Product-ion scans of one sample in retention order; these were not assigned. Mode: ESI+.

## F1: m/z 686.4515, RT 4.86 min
{"moz": [685.432,686.453],
 "height": [3.93,100.00]}

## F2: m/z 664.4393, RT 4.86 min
{"moz": [663.450,664.440],
 "height": [2.02,100.00]}

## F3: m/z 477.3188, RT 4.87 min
{"moz": [153.046,365.195,366.200,417.299,477.320],
 "height": [4.51,14.11,4.97,6.09,100.00]}

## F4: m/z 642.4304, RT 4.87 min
{"moz": [477.325,642.427],
 "height": [2.49,100.00]}

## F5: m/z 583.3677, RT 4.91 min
{"moz": [277.179,329.176,368.350,401.198,402.196,415.177,583.368],
 "height": [0.78,0.61,0.68,2.81,0.53,2.46,100.00]}

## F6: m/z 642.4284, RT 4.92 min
{"moz": [477.334,642.430],
 "height": [2.59,100.00]}

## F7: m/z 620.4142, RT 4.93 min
{"moz": [620.414],
 "height": [100.00]}

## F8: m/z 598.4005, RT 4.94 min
{"moz": [329.246,471.239,598.400],
 "height": [1.21,1.37,100.00]}

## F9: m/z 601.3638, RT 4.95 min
{"moz": [471.239,598.402,598.903,599.404],
 "height": [3.61,93.41,100.00,36.69]}

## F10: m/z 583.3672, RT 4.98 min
{"moz": [343.153,368.351,401.196,402.196,403.203,415.177,416.195,581.361,583.366],
 "height": [0.88,0.99,11.77,1.89,1.47,2.75,0.71,1.01,100.00]}

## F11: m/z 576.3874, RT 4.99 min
{"moz": [573.399,576.385],
 "height": [2.27,100.00]}

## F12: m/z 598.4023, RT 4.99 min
{"moz": [471.230,598.401],
 "height": [8.22,100.00]}

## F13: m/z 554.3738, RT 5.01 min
{"moz": [550.638,551.334,551.628,552.340,554.372],
 "height": [1.12,1.23,2.62,1.00,100.00]}

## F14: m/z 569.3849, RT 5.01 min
{"moz": [226.951,266.133,277.177,278.180,313.181,327.161,328.169,400.248,532.363,532.848,567.363],
 "height": [4.36,2.59,100.00,15.69,6.92,28.93,7.01,2.77,4.83,4.21,12.30]}

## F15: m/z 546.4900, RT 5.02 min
{"moz": [481.281,510.343,528.478,529.477,546.488],
 "height": [4.88,6.59,15.38,8.06,100.00]}

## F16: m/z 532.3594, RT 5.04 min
{"moz": [321.130,377.184,529.403,532.358],
 "height": [0.93,0.97,1.43,100.00]}

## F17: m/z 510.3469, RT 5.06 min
{"moz": [377.194,507.305,508.306,510.344],
 "height": [1.18,2.26,1.75,100.00]}

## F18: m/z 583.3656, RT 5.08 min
{"moz": [233.004,401.197,402.198,403.197,415.186,481.282,511.286,512.294,581.361,583.365],
 "height": [1.22,55.47,12.89,4.75,1.13,2.20,0.97,1.53,1.49,100.00]}

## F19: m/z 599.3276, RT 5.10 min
{"moz": [457.223,599.326],
 "height": [3.77,100.00]}

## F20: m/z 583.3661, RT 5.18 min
{"moz": [581.369,583.367],
 "height": [8.35,100.00]}

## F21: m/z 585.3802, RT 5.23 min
{"moz": [401.196,583.359,585.378],
 "height": [3.88,29.05,100.00]}

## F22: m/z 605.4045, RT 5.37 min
{"moz": [207.068,225.075,393.163,433.251,449.223,450.226,493.273,505.285,506.288,545.383,546.380,561.354,602.438,603.430,605.402],
 "height": [7.07,12.83,9.23,12.04,16.82,6.54,7.14,13.35,5.43,14.60,6.28,10.34,27.10,20.81,100.00]}

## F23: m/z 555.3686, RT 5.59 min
{"moz": [551.630,555.368],
 "height": [3.77,100.00]}

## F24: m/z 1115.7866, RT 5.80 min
{"moz": [569.384,570.386,571.382,572.389],
 "height": [100.00,27.20,10.80,1.71]}

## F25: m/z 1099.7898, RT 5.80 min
{"moz": [263.200,313.182,314.183,315.180,553.392,554.392,555.389,556.396,569.370,570.378],
 "height": [1.36,30.76,5.52,1.77,100.00,25.51,7.39,1.62,7.06,2.55]}

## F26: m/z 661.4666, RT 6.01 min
{"moz": [225.075,377.192,489.323,549.343,596.463,601.443,658.505,659.509,661.467],
 "height": [8.52,6.40,7.44,6.53,6.70,14.36,4.54,5.41,100.00]}

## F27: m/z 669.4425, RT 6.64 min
{"moz": [226.950,669.439],
 "height": [3.40,100.00]}

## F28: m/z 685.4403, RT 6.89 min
{"moz": [685.440],
 "height": [100.00]}

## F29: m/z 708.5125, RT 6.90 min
{"moz": [226.957,327.080,383.142,384.139,385.147,439.205,440.209,441.207,495.266,496.270,497.278,551.326,552.329,553.334,607.392,608.395,609.392,663.453,664.456,665.458],
 "height": [1.93,3.34,10.25,4.42,1.95,51.22,9.03,2.61,100.00,40.09,6.26,54.39,20.67,4.69,69.58,30.66,6.58,60.89,29.74,7.21]}

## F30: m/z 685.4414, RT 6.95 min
{"moz": [685.442],
 "height": [100.00]}

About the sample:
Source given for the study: Marine Actinomycetes
Instrument: micrOTOF-Q II
Preparation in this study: Small-scale cultures in ISP2 medium extracted with butanol; analysed by LC-MS on a micrOTOF-Q II.
Medium: ISP2
Strain: cnb315
Extract: butanol
Material: culture extract
Project: 1000Actinomycetes-Butanol
Keywords: Actinomyces, Streptomyces, Marine Natural Products
